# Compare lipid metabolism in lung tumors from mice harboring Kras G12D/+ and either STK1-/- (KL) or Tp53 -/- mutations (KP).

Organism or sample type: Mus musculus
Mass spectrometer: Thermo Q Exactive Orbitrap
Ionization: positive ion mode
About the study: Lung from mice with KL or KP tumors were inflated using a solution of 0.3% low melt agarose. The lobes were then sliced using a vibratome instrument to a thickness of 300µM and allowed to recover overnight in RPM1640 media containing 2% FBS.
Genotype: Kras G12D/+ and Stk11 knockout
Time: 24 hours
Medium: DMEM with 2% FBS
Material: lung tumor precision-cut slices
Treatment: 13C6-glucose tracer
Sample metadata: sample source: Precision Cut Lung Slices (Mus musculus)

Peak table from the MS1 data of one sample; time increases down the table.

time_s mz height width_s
943 739.636 1.0e6 6
943 1016.770 3.9e6 12
943 952.797 1.3e6 18
943 768.649 8.6e5 7
944 902.780 2.6e6 15
944 996.801 8.0e6 17
944 1019.780 5.0e6 12
944 894.703 2.5e6 20
944 1451.996 1.6e6 7
944 1728.511 8.1e5 17
945 796.720 1.6e6 12
945 814.671 1.6e6 6
945 1018.776 1.5e6 12
945 1473.977 8.4e5 8
946 599.503 2.1e6 20
946 1469.022 1.9e6 9
947 851.747 9.8e5 6
947 930.838 1.2e6 16
947 1474.981 8.7e5 8
948 843.727 7.2e6 13
948 929.749 3.1e6 22
948 943.715 2.6e6 25
948 625.519 1.5e6 24
948 717.644 1.3e6 7
948 1452.998 1.2e6 9
948 601.519 1.1e6 10
948 847.678 8.7e5 10
948 711.624 3.1e6 8
948 708.613 2.2e6 6
948 953.800 9.1e5 19
949 1704.511 7.9e5 14
949 713.630 3.7e6 7
949 990.924 1.2e6 52
949 850.689 9.9e5 7
950 944.717 1.5e6 24
950 716.609 9.0e5 7
950 948.774 9.9e5 16
952 824.655 2.7e6 7
952 939.776 1.3e6 14
952 714.603 1.2e6 7
